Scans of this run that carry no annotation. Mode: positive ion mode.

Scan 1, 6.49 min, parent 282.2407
strong (>30%): 154.0408 193.0870 257.0825 228.0561 222.1133
medium (5-30%): 241.0502 182.0340 172.0625 216.0554 255.0671 167.0107 180.0177 179.0330 125.0146 221.1078 237.1854 227.0517 221.0791 205.0815 207.0916 165.1623 223.0955 163.9703 194.0927 116.0513 220.0944 147.0664 241.0269 242.0554 109.0992 89.0433 157.0600 204.0799 156.8873 223.1189 206.0825

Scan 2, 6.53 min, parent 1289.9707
strong (>30%): 129.1018 136.0743 120.0788
medium (5-30%): 750.1715 226.1155 787.4212 357.1712 948.4768 703.2039 230.1014 767.6629 339.1637 110.0711 582.2874 183.1495 1142.7566 233.1635 315.1303 1282.5656 201.0849 743.6853 159.0943 201.1207 199.0673 356.2267 171.0728 197.1277 261.1567 103.0523 129.0630 343.1584 130.1028 284.1312 168.0625 386.1248 229.1171

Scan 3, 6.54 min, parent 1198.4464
strong (>30%): 129.1004 120.0786 110.0695 136.0727 227.0976 397.2036 130.1000 295.1036 634.5562
medium (5-30%): 215.1369 387.1825 703.1847 996.5549 260.1360 212.1005 263.1343 185.1246 385.1362 940.0430 153.1022 244.1229 381.1758 201.1153 738.8624 189.1220 200.1375 650.0831 102.0601 152.0504 183.1071 284.1201 285.1901 1173.8540 656.5856 645.6710 684.8824

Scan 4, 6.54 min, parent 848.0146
strong (>30%): 129.1000 136.0735 120.0787 237.1314 166.0835 110.0701 253.1140 350.2137
medium (5-30%): 227.0985 451.2578 159.0867 166.0585 256.1390 201.1223 137.0756 240.1307 215.1347 209.1369 251.1486 220.1056 624.2990 235.1094 130.1019 130.0612 197.1255 173.0888 284.1369 195.0723 231.1135 102.0544 672.8152 207.1107 217.0802 244.0891 119.0479 169.1284

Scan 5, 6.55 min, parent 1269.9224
strong (>30%): 129.0996 120.0790 110.0703 284.1212 237.1315 136.0723 155.1166 360.1451 209.1374 350.2140 685.1122 380.1949 203.1013 189.1166 200.1022 653.9559 238.1296 119.0492 104.0488 684.8654 532.2851 474.2515 649.3170
medium (5-30%): 152.0529 573.7969 468.2426 517.2724 625.3511 201.1221 121.0796 185.0905 1196.1687 1250.4659 166.0578 159.0890 299.1309

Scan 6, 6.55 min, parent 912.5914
strong (>30%): 129.0997 120.0790 201.1194 157.0943 136.0721 213.0831 110.0703
medium (5-30%): 216.0943 183.1480 231.1015 244.0935 332.1371 186.1234 207.1075 243.1349 235.1035 258.1396 199.1042 173.1262 121.0827 211.1421 233.0878 215.1367 129.0660 356.1383 453.2331 187.1396 239.1505 299.1350 240.1303 174.0878 273.1513 297.1516 405.2169 169.0937 226.1533

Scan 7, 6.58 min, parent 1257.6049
strong (>30%): 129.0996 120.0794 284.1193 136.0737
medium (5-30%): 110.0687 189.1200 684.8582 685.1023 240.0944 475.1586 200.0988 713.3809 649.8289 913.1403 397.2026 631.8209 191.1166 678.1103 219.1071 143.1150 369.2086 244.0895 677.5999 677.8506 198.1222 713.1216 200.1376 226.0811 226.1530 185.1611 203.0998 226.1146 169.0955 325.1817 519.7953 656.5862

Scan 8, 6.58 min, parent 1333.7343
strong (>30%): 120.0783 136.0732 129.0999 189.1205 284.1208 684.6060 685.1046 191.1141 110.0690 141.0996 913.1430 143.1154 656.3399 657.0822
medium (5-30%): 730.8835 285.1232 115.0840 654.3270 731.1371 656.5864 201.1206 244.0886 185.0912 398.2051 731.6367 249.1201 242.1423 369.2017 649.5848 226.1179 219.1109 684.8592 183.1150 103.0543 203.0989 912.7982

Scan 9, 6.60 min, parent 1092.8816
strong (>30%): 129.1025 120.0820 824.0251 136.0760
medium (5-30%): 201.1293 823.5237 110.0724 173.1275 692.7347 244.0935 694.3871 231.0958 174.0583 216.1000 483.3380 203.1018 541.2873 200.1367 159.0784 243.1392 940.0635 102.0552 773.5095 228.1323 257.1640 259.1060 356.1508 185.1304 229.1187 360.1198 716.4524 231.1231 147.0810 299.1437 249.1254 1047.6067

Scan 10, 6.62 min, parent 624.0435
strong (>30%): 622.0404
medium (5-30%): 540.0148 558.0260
weak (<5%): 477.9947 476.0016 624.0453 393.9767 413.9830 455.9938 415.9793

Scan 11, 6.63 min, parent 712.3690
strong (>30%): 129.1031
medium (5-30%): 120.0818 240.1391 136.0786 259.0966 104.0547 102.0576 173.0932 215.1417 197.1290 242.1537 201.1247 243.1353 110.0718 195.0781 242.1920 146.0639 130.0522 231.1251 173.1294 195.1153 231.1032 200.1443 356.1500 216.1019 167.1199 241.0857 143.0829 229.1193 157.1343 199.1073 196.1161 226.1228 244.1376 329.1495 198.1290

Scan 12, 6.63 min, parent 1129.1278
strong (>30%): 129.1040 120.0819 110.0719 136.0768
medium (5-30%): 171.1152 656.6002 226.1193 185.0983 198.1252 189.1247 219.1133 912.5236 912.8218 132.1034 143.1209 169.0977 104.0514 103.0554 130.1076 347.1744 185.1314 284.1263 174.0605 115.0874 631.5599 173.1299 379.1510 780.4055 632.3326 470.2409 231.1016 299.2090 187.0755 141.1058 263.1040 842.0986

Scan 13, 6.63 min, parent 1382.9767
strong (>30%): 120.0810 136.0766 284.1262 129.1033 189.1266 226.1576 152.0585 200.1019 706.3930 302.2071 325.1897 283.1842 157.1330 731.1582 730.8942 912.8447 656.3667 101.0707 219.1142
medium (5-30%): 226.1226 539.6276 631.5772 169.1020 173.1292 628.3368 974.1983 240.0986 299.1441 110.0747 702.6292 185.0947 171.1166 231.0995 256.1274 397.2115 483.7724

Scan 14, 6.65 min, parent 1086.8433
strong (>30%): 129.1039 120.0839 823.5340 824.0316 889.0534 840.4066
medium (5-30%): 136.0779 259.1119 716.4615 277.1252 1047.1368 216.1041 716.9591 316.1195 824.5346 889.5539 173.1317 201.1285 773.0087 773.5032 103.0557 187.0725 469.2376 242.1576 356.1536 364.1611 244.0997 355.1353 205.1074 181.1017 141.1053 171.1144 988.5764 299.1424 996.6074 233.1028

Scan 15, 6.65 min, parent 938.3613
strong (>30%): 475.1829 129.1051 120.0832 299.1458 215.1449
medium (5-30%): 216.1013 136.0786 259.1134 187.0752 823.5304 476.1880 716.9692 201.1257 195.1183 716.4592 187.1487 241.0882 477.2555 101.0712 212.1110 773.0101 199.0767 110.0738 197.1336 300.1533 249.1291 186.1281 173.1309 356.1541 226.1218 840.4080 233.1017 824.0349 364.1590 213.0910 372.1830

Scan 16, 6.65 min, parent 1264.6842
strong (>30%): 129.1063 120.0826 136.0769 284.1295 219.1169 110.0741 656.6161 656.8617 632.0948 684.8849
medium (5-30%): 200.1416 324.1420 235.1134 651.0047 141.1050 226.1598 875.1357 152.0597 143.1194 189.1281 104.0562 730.6646 628.3484 483.7600 91.0556 216.0901 183.1514 226.1235 445.1869 192.1200 694.3978 167.0891 263.1034 291.1498 201.1270 274.0991

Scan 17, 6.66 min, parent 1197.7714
strong (>30%): 120.0830 136.0780 129.1041 284.1306 110.0727 159.0926 226.1619 189.1290 211.1494 201.1273
medium (5-30%): 685.1312 191.1225 226.1198 397.2216 212.1063 141.1033 649.8666 584.9194 812.7820 121.0870 153.1036 186.0921 656.6042 258.1167 684.8793 115.0893 624.5888 213.0913 203.1082 500.2448 138.0580 452.2394 713.4019 185.0968 912.8495 103.0558

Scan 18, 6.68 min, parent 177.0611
strong (>30%): 149.0293
medium (5-30%): 121.0320 122.0383 124.0626 136.9509 96.8988 131.0192 116.9751 136.9277 150.0253 151.0301 167.0906
weak (<5%): 131.0920 92.9058

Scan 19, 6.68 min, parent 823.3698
strong (>30%): 129.1067 136.0802 120.0851 159.0981 110.0750
medium (5-30%): 130.0691 185.0998 201.1315 169.1380 312.1654 183.1567 169.1008 157.1019 141.1084 812.8026 813.4688 167.0893 300.1296 211.1534 183.1192 243.1489 213.0928 157.1398 137.0840 241.0925 251.1149 132.0868 173.1330 226.1275 212.1109 183.0852 173.0983 129.0691 300.1661 186.1322 609.8571

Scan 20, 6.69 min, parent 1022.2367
strong (>30%): 120.0855 129.1071 245.0870 136.0820 159.0971 199.0776
medium (5-30%): 169.1413 110.0750 201.1345 173.1355 186.1003 212.1125 215.1464 287.1413 226.1257 216.1072 243.1469 186.1319 216.1456 235.1087 217.0934 591.2285 155.0865 577.3476 573.2332 197.1331 198.0966 240.1481 167.1272 476.2962 104.0579 169.1027 201.1043 824.5554 824.0428 261.1354

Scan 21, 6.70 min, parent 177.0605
strong (>30%): 149.0281 121.0326
medium (5-30%): 150.0309
weak (<5%): 122.0352 93.0360

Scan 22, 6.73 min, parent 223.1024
strong (>30%): 149.0276
medium (5-30%): 150.0304 121.0318

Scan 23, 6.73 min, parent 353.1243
strong (>30%): 195.0177 177.0066 186.0127 204.0233
medium (5-30%): 149.0262 168.0013 93.9906 223.0484 233.0195 121.0077 207.0400 130.0132 214.0453 112.0038 181.0172 139.0188 209.0333 102.9971 204.9884 189.0259 225.0503 269.0439
weak (<5%): 200.0266 187.0134 251.0826 163.0095 241.0080 172.0133 232.0556 222.9966 188.0068 244.0729 178.0152 197.0135 208.0435 243.0629

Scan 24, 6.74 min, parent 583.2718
strong (>30%): 297.1328 583.2720
medium (5-30%): 298.1334 359.0277 377.0356 299.1481 285.1281 523.2501 255.1177 540.2782 269.1350 565.2619 510.2306 125.0771 558.0380 273.1261 284.9516 215.1430 177.9436 297.0708 290.0229 111.0750 496.9461 152.0584 279.1261
weak (<5%): 141.1095 195.0139 551.3735 95.0610 280.1220 289.9619 284.1365 287.1794 316.0643 153.0626 507.2042

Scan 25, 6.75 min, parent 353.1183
strong (>30%): 195.0138 186.0076 177.0027 167.9985 204.0202
medium (5-30%): 149.0251 223.0457 112.0001 160.9923 121.0055 139.0144 130.0113 93.9896 102.9948 269.0361 214.0439 225.0453 189.0247 251.0232 233.0130 241.0042 205.0387 218.0371 232.0496 222.9928 204.9841 150.0269 170.0535 242.0759 168.1639
weak (<5%): 207.0344 307.0485 181.0199 188.0042 237.0101 206.0499

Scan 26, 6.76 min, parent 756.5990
strong (>30%): 110.0720 129.1031 120.0818 136.0768 237.1364
medium (5-30%): 213.0889 159.0912 185.1660 209.1044 166.0620 284.1276 251.1514 186.1259 130.0653 209.1437 185.0952 350.2240 387.2050 141.1018 149.0241 216.1009 213.1588 186.0910 173.0918 383.1960 171.0756 143.1201 187.0751 215.1403 201.1256 226.1232 156.0812 268.1681 185.1305 226.1566 175.0911

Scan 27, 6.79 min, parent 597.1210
strong (>30%): 299.0590 281.0473
medium (5-30%): 317.0685 251.0236 233.0118 207.0265 282.0528 189.0210 187.1055 378.9697 149.0179 396.9808 393.0406 517.3010 479.0447 313.1576 361.0994 375.0392 136.0610 104.0544 225.0948 317.0228 394.0279 136.9259 142.0224 176.1628 189.0876 372.6971 387.3367 209.1053 413.2444 341.6945 95.0888 136.0852 246.1749 392.8135

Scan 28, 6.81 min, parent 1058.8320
strong (>30%): 110.0678 129.1001 136.0738 159.0869 240.1298 183.1439 120.0781 138.0530 130.0633
medium (5-30%): 152.0514 213.0798 219.1108 284.1185 360.1474 223.1526 244.0856 155.0789 547.7786 243.1335 765.3674 624.2863 195.1102 187.1386 169.0950 209.0943 329.1434 346.1162 231.0908 169.1317 386.1697 682.8641 350.2098 530.1869 417.1979 259.1040 686.3468

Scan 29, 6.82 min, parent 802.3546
strong (>30%): 129.1001 120.0789 183.1447 110.0682 136.0729
medium (5-30%): 213.0834 159.0867 201.1193 251.1440 213.1557 185.1254 245.0676 141.0999 187.1380 215.1361 243.1318 228.1296 233.0919 280.1216 167.0773 235.1090 169.0585 101.0688 201.0818 216.1308 121.0807 594.2947 739.3976 183.1099 253.1634 300.1779 473.2179 488.2511 329.1448 187.0669 271.1645

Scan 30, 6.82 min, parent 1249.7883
strong (>30%): 136.0721 120.0783 129.1001 284.1214 189.1195 191.1102 110.0702 656.8295 684.8535 656.5831 138.0526 187.0706 730.8815 201.1186 185.1234 655.8306 657.0938 841.7583 231.0935
medium (5-30%): 226.0806 195.1100 171.1071 826.3965 731.1306 225.0951 226.1160 204.0790 684.5986 405.2039 143.1144 1212.8387 240.0944 186.0631 713.1078 912.8086 219.1076

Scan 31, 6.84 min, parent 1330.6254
strong (>30%): 136.0706 120.0755 284.1128 129.0982 730.8760 656.3172 656.5682 152.0521 185.1213 204.0790 110.0662 213.1518 226.1100 189.1137 684.8366 656.8186 713.0988
medium (5-30%): 138.0520 685.0963 167.0740 201.0752 974.1593 912.4575 226.0697 632.2977 1208.9340 731.1237 169.0909 603.5372 143.1112 185.0814 634.3107 247.0994 119.0445 898.4106 1204.5422

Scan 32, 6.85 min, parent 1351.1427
strong (>30%): 129.0966 284.1142 138.0494 120.0758 136.0697 168.0587 189.1157 213.1525 152.0514 204.0766 185.0851 631.8075 685.0902 101.0677 162.0692 684.8433
medium (5-30%): 702.8456 230.1083 628.7109 656.5911 201.1189 185.1201 778.4034 159.0827 249.1155 226.1067 171.1050 347.1485 974.5107 684.5861 742.3486 366.1283 785.6309 231.1128 119.0439 713.3521

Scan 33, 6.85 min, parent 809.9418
strong (>30%): 120.0753 129.0966 136.0700 159.0813 110.0666 226.1083
medium (5-30%): 240.1317 129.0616 342.1250 200.1314 213.0796 189.0796 137.0727 241.0846 102.0518 322.1792 244.1283 315.1260 231.0897 197.1186 101.0672 212.0955 397.1963 530.2507 283.1294 221.1195 306.1423 369.1765 183.1440 185.0853 413.1718 185.1597 138.1243 809.9498 258.1332 408.6976

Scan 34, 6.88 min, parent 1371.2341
strong (>30%): 120.0771 136.0711 129.0986 284.1152 204.0786 191.1138 656.5829 201.1144 112.0474
medium (5-30%): 152.0521 189.1203 101.0679 185.0856 875.4423 200.0980 656.3331 684.6004 168.0604 685.3455 649.5754 257.1178 285.1205 713.3905 974.1623 102.0485 713.1160 186.0664 266.1584 1361.2255 1217.5280 298.1718 631.8057 115.0833 143.1166 242.1453 737.9979

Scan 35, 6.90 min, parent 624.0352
strong (>30%): 622.0331
medium (5-30%): 540.0087 477.9900 558.0187
weak (<5%): 393.9722 475.9937 624.0363 455.9883 413.9771 415.9748 541.0112

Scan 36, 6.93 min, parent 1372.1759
strong (>30%): 136.0755 284.1232 129.1010 189.1201 120.0785 138.0499 347.1700 684.8608 229.1180 713.3743 684.8278
medium (5-30%): 226.1122 656.3322 623.3152 684.6218 875.1139 366.1327 685.0977 730.8890 169.0936 689.0173 201.1254 209.1613 312.0433 842.0775 363.1577 581.2797 185.0898 306.0423 512.1873 272.1551 874.7726 168.0603 348.1848 204.0834 219.1048

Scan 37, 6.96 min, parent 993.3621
strong (>30%): 244.0941 120.0811 129.1028 136.0764 246.1107 357.1431 159.0758 227.1026
medium (5-30%): 229.0846 197.1294 235.1084 102.0562 199.1090 201.1249 319.1995 226.0837 241.0840 216.0981 293.1165 357.1761 133.0614 213.0871 183.1105 249.1248 247.0766 229.1205 374.1704 231.0970 709.3424 104.0522 141.0703 808.4222 258.1107 472.2115 121.0844 488.2152

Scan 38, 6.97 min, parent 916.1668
strong (>30%): 129.1041 159.0932 120.0830 136.0778
medium (5-30%): 213.0898 130.0665 284.1279 132.0825 808.9398 186.0922 227.1080 171.1154 226.1585 201.1251 185.1304 460.2598 187.0755 155.0834 203.0886 809.4462 427.1903 894.0122 157.0989 169.1364 240.1395 275.1773 216.0992 169.1003 186.1276 258.1292 199.1111 354.1860 673.6252 197.1310 894.5138 254.1533

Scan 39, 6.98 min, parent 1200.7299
strong (>30%): 244.0970 357.1489 470.2334 246.1132 120.0824
medium (5-30%): 357.1768 229.0875 129.1039 136.0779 571.2826 235.1122 319.2041 216.1026 199.1111 227.1074 709.3510 471.2357 133.0623 358.1515 226.0871 399.1941 227.0709 682.3178 187.0748 245.1002 553.2720 343.1688 183.1152 187.1465 254.1559 302.1049 242.1546 228.1387 201.0893 557.2701 229.1196

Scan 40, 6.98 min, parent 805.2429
strong (>30%): 159.0935 129.1041 120.0823 136.0780
medium (5-30%): 213.0919 130.0674 227.1091 187.0756 185.0956 132.0826 110.0720 102.0556 169.1364 197.1307 186.0929 185.1325 155.0839 254.1536 226.1588 226.1210 169.0987 201.1275 160.0971 141.1039 258.1230 171.1152 158.0973 230.1277 185.1668 454.2554 274.1229 427.1881 484.2961 103.0550 673.3718 249.1268

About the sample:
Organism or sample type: Homo sapiens
MS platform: maXis
Material: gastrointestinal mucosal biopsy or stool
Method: aqueous extract, maXis
Dataset: Human dataset
MassIVE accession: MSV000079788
